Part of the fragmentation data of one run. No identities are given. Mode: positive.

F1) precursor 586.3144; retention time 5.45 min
m/z 138.028 | intensity 44
m/z 150.059 | intensity 69
m/z 167.035 | intensity 89
m/z 168.061 | intensity 35
m/z 197.046 | intensity 80
m/z 247.008 | intensity 36
m/z 252.269 | intensity 91
m/z 253.280 | intensity 46
m/z 260.073 | intensity 35
m/z 264.265 | intensity 313
m/z 265.277 | intensity 54
m/z 274.080 | intensity 44
m/z 282.283 | intensity 70
m/z 421.222 | intensity 36
m/z 518.459 | intensity 42
m/z 584.246 | intensity 40
m/z 584.326 | intensity 54
m/z 586.313 | intensity 999

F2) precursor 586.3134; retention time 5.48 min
m/z 112.092 | intensity 91
m/z 151.038 | intensity 90
m/z 167.036 | intensity 90
m/z 178.030 | intensity 67
m/z 178.060 | intensity 69
m/z 179.034 | intensity 74
m/z 184.066 | intensity 73
m/z 215.060 | intensity 109
m/z 227.131 | intensity 67
m/z 252.233 | intensity 125
m/z 252.258 | intensity 145
m/z 264.270 | intensity 594
m/z 265.200 | intensity 67
m/z 265.270 | intensity 149
m/z 266.265 | intensity 82
m/z 274.094 | intensity 328
m/z 584.297 | intensity 120
m/z 586.311 | intensity 999

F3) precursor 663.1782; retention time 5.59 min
m/z 105.072 | intensity 65
m/z 122.060 | intensity 67
m/z 188.092 | intensity 316
m/z 203.177 | intensity 64
m/z 220.034 | intensity 78
m/z 228.087 | intensity 49
m/z 294.072 | intensity 58
m/z 337.012 | intensity 82
m/z 337.105 | intensity 999
m/z 338.110 | intensity 233
m/z 339.254 | intensity 62
m/z 361.273 | intensity 329
m/z 362.265 | intensity 138
m/z 558.032 | intensity 49
m/z 562.296 | intensity 61
m/z 580.294 | intensity 113
m/z 581.296 | intensity 51
m/z 610.329 | intensity 58

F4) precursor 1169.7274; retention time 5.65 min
m/z 264.277 | intensity 155
m/z 274.031 | intensity 69
m/z 274.094 | intensity 546
m/z 275.091 | intensity 89
m/z 292.099 | intensity 320
m/z 506.428 | intensity 89
m/z 506.487 | intensity 100
m/z 518.489 | intensity 459
m/z 519.460 | intensity 81
m/z 519.494 | intensity 192
m/z 520.467 | intensity 93
m/z 520.500 | intensity 81
m/z 536.506 | intensity 999
m/z 537.315 | intensity 70
m/z 537.513 | intensity 319
m/z 698.550 | intensity 278
m/z 860.602 | intensity 76
m/z 1151.711 | intensity 84

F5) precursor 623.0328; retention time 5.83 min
m/z 247.937 | intensity 61
m/z 289.946 | intensity 81
m/z 331.955 | intensity 101
m/z 333.942 | intensity 61
m/z 351.961 | intensity 101
m/z 393.967 | intensity 204
m/z 413.975 | intensity 145
m/z 415.978 | intensity 129
m/z 455.988 | intensity 143
m/z 457.985 | intensity 88
m/z 475.991 | intensity 240
m/z 477.990 | intensity 427
m/z 478.978 | intensity 81
m/z 539.895 | intensity 62
m/z 540.004 | intensity 965
m/z 541.003 | intensity 110
m/z 558.015 | intensity 281
m/z 623.033 | intensity 999

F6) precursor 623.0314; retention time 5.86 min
m/z 287.944 | intensity 51
m/z 289.945 | intensity 66
m/z 290.931 | intensity 55
m/z 331.955 | intensity 126
m/z 333.952 | intensity 61
m/z 351.959 | intensity 82
m/z 352.951 | intensity 59
m/z 393.969 | intensity 242
m/z 413.972 | intensity 116
m/z 415.970 | intensity 147
m/z 455.991 | intensity 173
m/z 457.970 | intensity 52
m/z 475.992 | intensity 275
m/z 477.987 | intensity 385
m/z 540.002 | intensity 999
m/z 541.006 | intensity 121
m/z 558.021 | intensity 349
m/z 623.031 | intensity 784

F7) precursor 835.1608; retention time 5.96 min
m/z 346.049 | intensity 46
m/z 355.055 | intensity 87
m/z 364.061 | intensity 353
m/z 365.061 | intensity 32
m/z 373.068 | intensity 247
m/z 376.065 | intensity 29
m/z 509.087 | intensity 999
m/z 509.588 | intensity 644
m/z 510.088 | intensity 214
m/z 510.590 | intensity 58
m/z 511.084 | intensity 31
m/z 512.094 | intensity 43
m/z 518.090 | intensity 462
m/z 518.594 | intensity 246
m/z 519.094 | intensity 97
m/z 519.598 | intensity 42
m/z 529.601 | intensity 119
m/z 530.103 | intensity 67

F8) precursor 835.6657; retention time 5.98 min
m/z 184.071 | intensity 148
m/z 346.035 | intensity 67
m/z 346.055 | intensity 87
m/z 355.060 | intensity 91
m/z 364.062 | intensity 262
m/z 373.062 | intensity 219
m/z 374.075 | intensity 77
m/z 376.084 | intensity 75
m/z 507.302 | intensity 67
m/z 509.089 | intensity 999
m/z 509.590 | intensity 625
m/z 510.092 | intensity 211
m/z 518.092 | intensity 324
m/z 518.597 | intensity 343
m/z 519.066 | intensity 75
m/z 519.097 | intensity 91
m/z 529.594 | intensity 119
m/z 530.082 | intensity 81

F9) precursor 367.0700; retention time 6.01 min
m/z 102.927 | intensity 68
m/z 152.057 | intensity 123
m/z 153.071 | intensity 119
m/z 154.076 | intensity 95
m/z 212.956 | intensity 69
m/z 229.090 | intensity 79
m/z 230.968 | intensity 74
m/z 233.037 | intensity 437
m/z 234.046 | intensity 93
m/z 248.984 | intensity 228
m/z 251.043 | intensity 385
m/z 266.983 | intensity 166
m/z 325.015 | intensity 159
m/z 327.042 | intensity 271
m/z 327.080 | intensity 999
m/z 328.096 | intensity 231
m/z 343.021 | intensity 441
m/z 361.026 | intensity 96

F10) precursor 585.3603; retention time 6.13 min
m/z 121.031 | intensity 237
m/z 167.038 | intensity 238
m/z 179.025 | intensity 85
m/z 196.062 | intensity 149
m/z 197.047 | intensity 359
m/z 215.059 | intensity 99
m/z 252.268 | intensity 188
m/z 256.077 | intensity 132
m/z 264.268 | intensity 999
m/z 265.269 | intensity 207
m/z 274.092 | intensity 529
m/z 275.093 | intensity 91
m/z 282.283 | intensity 125
m/z 518.490 | intensity 191
m/z 520.506 | intensity 122
m/z 536.502 | intensity 131
m/z 582.364 | intensity 108
m/z 583.369 | intensity 103

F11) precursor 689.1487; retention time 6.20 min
m/z 163.077 | intensity 22
m/z 243.099 | intensity 22
m/z 349.057 | intensity 78
m/z 363.076 | intensity 147
m/z 364.081 | intensity 25
m/z 365.135 | intensity 999
m/z 366.139 | intensity 164

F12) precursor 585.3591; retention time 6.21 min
m/z 121.029 | intensity 139
m/z 150.056 | intensity 106
m/z 167.035 | intensity 217
m/z 172.057 | intensity 112
m/z 178.048 | intensity 112
m/z 179.031 | intensity 138
m/z 197.049 | intensity 277
m/z 214.075 | intensity 165
m/z 215.049 | intensity 120
m/z 252.269 | intensity 131
m/z 264.225 | intensity 128
m/z 264.266 | intensity 999
m/z 265.267 | intensity 245
m/z 272.261 | intensity 126
m/z 274.094 | intensity 469
m/z 292.105 | intensity 156
m/z 518.497 | intensity 221
m/z 536.500 | intensity 156

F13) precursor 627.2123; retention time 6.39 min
m/z 184.072 | intensity 28
m/z 301.139 | intensity 999
m/z 302.144 | intensity 194
m/z 349.059 | intensity 159
m/z 350.057 | intensity 39
m/z 624.023 | intensity 24

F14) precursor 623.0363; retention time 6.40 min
m/z 184.072 | intensity 101
m/z 289.942 | intensity 74
m/z 290.930 | intensity 74
m/z 301.141 | intensity 389
m/z 327.077 | intensity 188
m/z 331.954 | intensity 136
m/z 351.954 | intensity 76
m/z 353.947 | intensity 75
m/z 393.962 | intensity 258
m/z 413.971 | intensity 156
m/z 415.969 | intensity 170
m/z 455.985 | intensity 256
m/z 475.991 | intensity 273
m/z 477.992 | intensity 449
m/z 540.006 | intensity 999
m/z 541.001 | intensity 156
m/z 558.018 | intensity 435
m/z 623.033 | intensity 924

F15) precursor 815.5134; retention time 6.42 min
m/z 104.110 | intensity 7
m/z 146.984 | intensity 8
m/z 159.115 | intensity 7
m/z 177.105 | intensity 10
m/z 184.023 | intensity 7
m/z 184.074 | intensity 262
m/z 185.075 | intensity 23
m/z 186.070 | intensity 7
m/z 187.081 | intensity 8
m/z 248.204 | intensity 9
m/z 291.225 | intensity 8
m/z 301.142 | intensity 9
m/z 355.074 | intensity 8
m/z 487.281 | intensity 15
m/z 546.351 | intensity 18
m/z 811.569 | intensity 10
m/z 812.574 | intensity 7
m/z 815.513 | intensity 999

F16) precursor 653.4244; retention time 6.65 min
m/z 139.110 | intensity 20
m/z 149.076 | intensity 23
m/z 184.075 | intensity 141
m/z 256.097 | intensity 21
m/z 283.167 | intensity 29
m/z 300.131 | intensity 21
m/z 301.144 | intensity 33
m/z 307.209 | intensity 19
m/z 325.210 | intensity 33
m/z 327.078 | intensity 46
m/z 327.160 | intensity 19
m/z 327.186 | intensity 19
m/z 360.345 | intensity 22
m/z 375.203 | intensity 28
m/z 375.245 | intensity 35
m/z 479.350 | intensity 24
m/z 553.304 | intensity 23
m/z 653.423 | intensity 999

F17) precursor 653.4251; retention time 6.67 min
m/z 152.068 | intensity 26
m/z 184.072 | intensity 123
m/z 275.127 | intensity 27
m/z 301.127 | intensity 28
m/z 327.182 | intensity 28
m/z 329.209 | intensity 25
m/z 349.056 | intensity 30
m/z 351.253 | intensity 26
m/z 354.253 | intensity 25
m/z 371.190 | intensity 27
m/z 375.231 | intensity 49
m/z 465.232 | intensity 29
m/z 474.279 | intensity 25
m/z 485.193 | intensity 27
m/z 489.222 | intensity 31
m/z 651.375 | intensity 26
m/z 651.428 | intensity 29
m/z 653.424 | intensity 999

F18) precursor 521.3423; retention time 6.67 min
m/z 121.071 | intensity 19
m/z 124.999 | intensity 32
m/z 127.042 | intensity 30
m/z 155.070 | intensity 27
m/z 171.062 | intensity 35
m/z 183.102 | intensity 19
m/z 184.074 | intensity 203
m/z 189.166 | intensity 27
m/z 190.161 | intensity 26
m/z 201.164 | intensity 25
m/z 215.144 | intensity 19
m/z 243.111 | intensity 21
m/z 255.100 | intensity 19
m/z 315.197 | intensity 20
m/z 379.255 | intensity 19
m/z 381.190 | intensity 26
m/z 519.331 | intensity 39
m/z 521.342 | intensity 999

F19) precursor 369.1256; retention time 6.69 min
m/z 152.061 | intensity 175
m/z 165.041 | intensity 184
m/z 165.072 | intensity 597
m/z 166.076 | intensity 999
m/z 178.080 | intensity 127
m/z 179.082 | intensity 136
m/z 181.098 | intensity 209
m/z 189.037 | intensity 153
m/z 197.093 | intensity 127
m/z 199.119 | intensity 148
m/z 241.098 | intensity 151
m/z 243.050 | intensity 182
m/z 251.030 | intensity 152
m/z 256.122 | intensity 143
m/z 261.066 | intensity 979
m/z 279.077 | intensity 519
m/z 327.080 | intensity 341
m/z 353.077 | intensity 151

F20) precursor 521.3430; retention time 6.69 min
m/z 104.106 | intensity 37
m/z 129.061 | intensity 25
m/z 171.043 | intensity 23
m/z 184.074 | intensity 244
m/z 191.110 | intensity 31
m/z 204.184 | intensity 24
m/z 225.118 | intensity 27
m/z 232.077 | intensity 24
m/z 249.136 | intensity 22
m/z 263.098 | intensity 23
m/z 349.080 | intensity 25
m/z 355.216 | intensity 30
m/z 478.253 | intensity 27
m/z 519.321 | intensity 22
m/z 521.344 | intensity 999

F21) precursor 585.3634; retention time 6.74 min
m/z 121.030 | intensity 142
m/z 167.035 | intensity 302
m/z 172.063 | intensity 151
m/z 179.032 | intensity 146
m/z 197.045 | intensity 360
m/z 214.075 | intensity 124
m/z 215.062 | intensity 108
m/z 232.086 | intensity 114
m/z 252.270 | intensity 277
m/z 264.266 | intensity 999
m/z 265.263 | intensity 148
m/z 274.089 | intensity 559
m/z 282.278 | intensity 138
m/z 292.100 | intensity 129
m/z 506.502 | intensity 121
m/z 518.489 | intensity 107
m/z 536.502 | intensity 139
m/z 538.496 | intensity 144

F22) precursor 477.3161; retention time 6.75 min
m/z 120.090 | intensity 40
m/z 140.058 | intensity 43
m/z 171.067 | intensity 41
m/z 176.105 | intensity 46
m/z 199.076 | intensity 43
m/z 199.100 | intensity 52
m/z 245.084 | intensity 55
m/z 257.085 | intensity 41
m/z 259.099 | intensity 46
m/z 315.042 | intensity 40
m/z 338.155 | intensity 46
m/z 458.335 | intensity 43
m/z 475.212 | intensity 79
m/z 477.313 | intensity 999

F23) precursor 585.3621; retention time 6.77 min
m/z 121.030 | intensity 248
m/z 167.033 | intensity 311
m/z 196.062 | intensity 115
m/z 197.044 | intensity 179
m/z 214.070 | intensity 100
m/z 215.058 | intensity 159
m/z 252.265 | intensity 315
m/z 264.266 | intensity 999
m/z 265.271 | intensity 285
m/z 272.258 | intensity 110
m/z 274.090 | intensity 740
m/z 275.095 | intensity 133
m/z 282.275 | intensity 167
m/z 284.295 | intensity 100
m/z 292.102 | intensity 235
m/z 518.497 | intensity 287
m/z 536.495 | intensity 201
m/z 538.520 | intensity 184

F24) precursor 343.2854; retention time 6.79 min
m/z 95.079 | intensity 36
m/z 124.999 | intensity 129
m/z 153.063 | intensity 40
m/z 154.079 | intensity 33
m/z 184.073 | intensity 999
m/z 185.080 | intensity 52
m/z 192.120 | intensity 32
m/z 233.032 | intensity 37
m/z 233.049 | intensity 49
m/z 251.056 | intensity 35
m/z 264.264 | intensity 365
m/z 265.275 | intensity 204
m/z 301.132 | intensity 63
m/z 326.973 | intensity 37
m/z 327.074 | intensity 991
m/z 328.082 | intensity 94
m/z 329.076 | intensity 36
m/z 341.117 | intensity 43

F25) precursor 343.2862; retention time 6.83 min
m/z 96.081 | intensity 53
m/z 98.979 | intensity 94
m/z 107.055 | intensity 52
m/z 153.069 | intensity 150
m/z 184.013 | intensity 62
m/z 184.034 | intensity 66
m/z 184.074 | intensity 851
m/z 229.099 | intensity 56
m/z 233.042 | intensity 86
m/z 251.048 | intensity 117
m/z 252.022 | intensity 56
m/z 256.266 | intensity 48
m/z 264.266 | intensity 453
m/z 265.262 | intensity 129
m/z 301.140 | intensity 93
m/z 327.007 | intensity 54
m/z 327.078 | intensity 999
m/z 328.084 | intensity 225

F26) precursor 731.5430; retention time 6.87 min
m/z 184.073 | intensity 441
m/z 377.265 | intensity 999
m/z 378.268 | intensity 231

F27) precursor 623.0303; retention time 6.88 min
m/z 184.076 | intensity 61
m/z 289.947 | intensity 71
m/z 331.951 | intensity 158
m/z 351.959 | intensity 64
m/z 353.954 | intensity 64
m/z 354.939 | intensity 60
m/z 393.970 | intensity 189
m/z 413.971 | intensity 130
m/z 415.972 | intensity 156
m/z 455.985 | intensity 183
m/z 457.981 | intensity 85
m/z 475.995 | intensity 169
m/z 477.987 | intensity 348
m/z 540.006 | intensity 999
m/z 541.003 | intensity 82
m/z 557.952 | intensity 83
m/z 558.015 | intensity 332
m/z 623.031 | intensity 793

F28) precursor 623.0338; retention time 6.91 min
m/z 289.936 | intensity 106
m/z 291.942 | intensity 73
m/z 331.955 | intensity 181
m/z 349.967 | intensity 69
m/z 351.955 | intensity 119
m/z 353.959 | intensity 81
m/z 373.967 | intensity 68
m/z 393.968 | intensity 225
m/z 413.972 | intensity 150
m/z 415.974 | intensity 118
m/z 455.985 | intensity 238
m/z 457.984 | intensity 127
m/z 475.996 | intensity 302
m/z 477.984 | intensity 369
m/z 540.003 | intensity 991
m/z 541.010 | intensity 146
m/z 558.015 | intensity 462
m/z 623.029 | intensity 999

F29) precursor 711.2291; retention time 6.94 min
m/z 184.073 | intensity 66
m/z 251.021 | intensity 25
m/z 273.028 | intensity 999
m/z 273.987 | intensity 26
m/z 274.027 | intensity 96
m/z 275.032 | intensity 23
m/z 291.037 | intensity 40
m/z 314.064 | intensity 29
m/z 347.253 | intensity 69
m/z 349.058 | intensity 341
m/z 349.234 | intensity 70
m/z 350.062 | intensity 73
m/z 351.250 | intensity 46
m/z 367.058 | intensity 26
m/z 385.152 | intensity 213
m/z 386.155 | intensity 39
m/z 542.493 | intensity 22
m/z 709.406 | intensity 23

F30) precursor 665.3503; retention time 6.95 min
m/z 184.074 | intensity 59
m/z 272.959 | intensity 30
m/z 273.025 | intensity 300
m/z 274.031 | intensity 51
m/z 300.131 | intensity 26
m/z 301.093 | intensity 86
m/z 301.140 | intensity 648
m/z 302.145 | intensity 89
m/z 305.097 | intensity 22
m/z 305.205 | intensity 49
m/z 305.241 | intensity 58
m/z 307.164 | intensity 18
m/z 307.222 | intensity 26
m/z 339.241 | intensity 35
m/z 385.156 | intensity 105
m/z 386.155 | intensity 43
m/z 403.147 | intensity 18
m/z 665.354 | intensity 999

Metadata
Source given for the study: animalia
Acquired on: maXis
Preparation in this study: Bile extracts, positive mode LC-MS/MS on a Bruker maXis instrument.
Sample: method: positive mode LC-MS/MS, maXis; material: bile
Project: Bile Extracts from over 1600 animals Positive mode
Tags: Bile Acids, Animals, Bile Salts
Accession: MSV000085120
